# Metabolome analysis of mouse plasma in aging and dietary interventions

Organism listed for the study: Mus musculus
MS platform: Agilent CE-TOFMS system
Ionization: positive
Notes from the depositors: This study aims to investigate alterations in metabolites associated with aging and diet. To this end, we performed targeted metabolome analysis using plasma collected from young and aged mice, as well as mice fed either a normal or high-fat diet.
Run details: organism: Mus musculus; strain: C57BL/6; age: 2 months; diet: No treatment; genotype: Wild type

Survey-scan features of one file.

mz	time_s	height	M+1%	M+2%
425.213	118	7.0e3	-	-
129.033	118	6.5e3	-	-
369.296	118	4.0e3	-	-
67.247	118	3.0e3	-	-
67.356	118	2.5e3	-	-
67.385	118	2.5e3	-	-
67.408	118	2.4e3	-	-
66.305	119	6.9e3	-	-
135.024	119	3.1e3	-	-
162.996	120	4.0e3	-	-
267.229	120	2.7e3	-	-
66.024	122	9.0e3	-	-
66.615	122	4.7e3	-	-
197.224	122	2.2e3	-	-
67.219	123	3.0e3	-	-
369.296	124	4.3e3	-	-
67.427	124	2.3e3	-	-
65.991	124	9.0e3	-	-
67.295	124	2.6e3	-	-
83.149	124	2.6e3	-	-
135.028	127	2.9e3	-	-
93.089	128	4.9e3	-	-
68.021	128	4.2e3	-	-
117.010	129	2.7e3	-	-
161.054	129	2.3e3	-	-
297.239	130	3.2e3	-	-
66.399	130	5.9e3	-	-
161.059	130	3.1e3	-	-
66.366	132	6.2e3	-	-
153.036	133	6.7e3	-	-
369.302	133	4.5e3	-	-
66.230	134	8.1e3	-	-
67.162	134	3.5e3	-	-
101.009	134	2.3e3	-	-
68.067	135	2.7e3	-	-
203.079	138	2.4e3	-	-
66.418	140	5.7e3	-	-
64.905	141	2.3e3	-	-
457.346	142	2.6e3	-	-
197.229	142	2.2e3	-	-
165.063	142	5.7e3	-	-
67.332	144	2.6e3	-	-
83.150	144	2.5e3	-	-
66.743	145	4.0e3	-	-
66.936	145	3.0e3	-	-
267.229	145	2.7e3	-	-
87.080	146	2.7e3	-	-
68.020	148	4.5e3	-	-
151.095	148	4.5e3	-	-
107.069	148	4.3e3	-	-
66.964	150	3.2e3	-	-
197.229	150	2.3e3	-	-
66.663	150	4.2e3	-	-
377.330	150	3.0e3	-	-
68.072	150	2.7e3	-	-
66.404	152	6.1e3	-	-
117.010	152	2.7e3	-	-
129.033	152	6.5e3	-	-
64.951	153	2.3e3	-	-
162.996	154	4.0e3	-	-
457.354	154	2.9e3	-	-
101.013	154	2.4e3	-	-
153.031	155	6.8e3	-	-
267.235	156	2.3e3	-	-
135.028	156	3.0e3	-	-
297.239	156	2.9e3	-	-
84.077	156	2.3e3	-	-
66.578	157	4.5e3	-	-
67.228	157	2.9e3	-	-
64.017	158	3.7e3	-	-
93.092	158	5.0e3	-	-
116.997	158	4.7e3	-	-
64.868	158	2.2e3	-	-
297.246	162	2.8e3	-	-
66.714	162	4.2e3	-	-
129.033	163	7.8e3	-	-
267.229	164	2.3e3	-	-
68.017	166	4.3e3	-	-
66.983	166	3.3e3	-	-
67.351	166	2.6e3	-	-
51.106	166	2.4e3	-	-
68.068	167	2.6e3	-	-
87.080	169	2.8e3	-	-
84.961	169	2.4e3	-	-
67.238	170	2.7e3	-	-
66.361	170	6.3e3	-	-
116.996	170	4.7e3	-	-
385.291	170	2.4e3	-	-
84.073	172	2.4e3	-	-
107.073	172	3.6e3	-	-
66.893	172	3.4e3	-	-
67.276	172	2.8e3	-	-
64.019	173	3.1e3	-	-
66.230	174	8.0e3	-	-
297.239	175	3.2e3	23	-
164.991	175	2.6e3	-	-
66.296	176	6.9e3	-	-
97.171	176	4.8e3	-	-
97.203	176	3.3e3	-	-
135.024	176	2.9e3	-	-
267.229	176	2.8e3	-	-
134.039	178	2.7e3	-	-
66.024	178	8.8e3	-	-
83.149	178	2.6e3	-	-
67.470	179	2.4e3	-	-
66.474	181	5.3e3	-	-
51.106	181	2.3e3	-	-
377.330	182	3.3e3	-	-
66.926	182	3.2e3	-	-
165.063	183	5.7e3	-	-
164.984	183	2.7e3	-	-
385.291	184	2.6e3	-	-
162.995	185	4.5e3	-	-
68.090	185	2.6e3	-	-
267.228	185	2.4e3	-	-
153.031	186	7.0e3	-	-
116.986	186	4.3e3	-	-
165.014	186	2.6e3	-	-
67.484	186	2.3e3	-	-
182.033	188	3.4e3	-	-
67.361	188	2.6e3	-	-
253.216	188	2.2e3	-	-
165.063	190	6.2e3	-	-
297.239	190	3.2e3	-	-
116.997	190	4.9e3	-	-
66.959	190	3.3e3	-	-
66.230	192	8.6e3	-	-
66.926	192	3.3e3	-	-
122.059	192	2.7e3	-	-
135.028	193	2.7e3	-	-
107.069	195	3.9e3	-	-
457.353	195	3.0e3	-	-
64.951	195	2.5e3	-	-
129.033	196	7.6e3	-	-
67.570	196	2.2e3	-	-
97.212	196	3.6e3	-	-
68.022	200	4.2e3	-	-
135.024	200	3.1e3	-	-
297.239	201	2.6e3	-	-
162.996	202	3.8e3	-	-
197.229	202	2.4e3	-	-
68.997	203	6.2e3	-	-
297.246	204	2.8e3	-	-
267.235	204	2.2e3	-	-
165.059	204	5.7e3	-	-
135.028	204	3.3e3	-	-
66.024	205	9.0e3	-	-
87.079	206	2.8e3	-	-
83.149	207	2.6e3	-	-
457.346	208	2.4e3	-	-
129.029	209	7.1e3	-	-
66.470	210	5.6e3	-	-
68.023	210	4.0e3	-	-
107.069	210	3.8e3	-	-
51.106	210	2.6e3	-	-
297.239	211	3.0e3	-	-
66.757	212	3.9e3	-	-
85.027	213	5.5e3	-	-
66.024	214	8.7e3	-	-
67.380	214	2.5e3	-	-
67.522	214	2.2e3	-	-
162.991	215	4.3e3	-	-
64.017	215	3.2e3	-	-
297.245	215	3.2e3	-	-
165.014	215	2.5e3	-	-
101.009	216	2.3e3	-	-
66.230	216	8.3e3	-	-
66.263	217	7.8e3	-	-
369.302	217	4.6e3	-	-
66.733	217	4.1e3	-	-
107.073	218	3.5e3	-	-
429.320	218	2.3e3	-	-
457.353	219	3.1e3	-	-
67.517	220	2.2e3	-	-
425.220	221	6.2e3	-	-
267.235	221	2.4e3	-	-
129.033	222	7.3e3	-	-
377.323	222	2.9e3	-	-
67.314	222	2.7e3	-	-
164.985	222	2.4e3	-	-
66.343	222	6.5e3	-	-
66.409	222	6.3e3	-	-
66.474	223	5.4e3	-	-
197.229	223	2.3e3	-	-
67.579	223	2.3e3	-	-
84.077	224	2.4e3	-	-
68.072	224	2.5e3	-	-
67.465	224	2.3e3	-	-
162.996	225	3.2e3	-	-
117.008	226	2.8e3	-	-
116.986	226	4.8e3	-	-
165.063	227	6.0e3	20	-
67.323	227	2.6e3	-	-
67.370	228	2.4e3	-	-
162.996	231	3.6e3	-	-
267.229	233	2.4e3	-	-
67.238	236	2.9e3	-	-
64.976	236	2.8e3	-	-
66.549	238	5.2e3	-	-
66.615	238	4.3e3	-	-
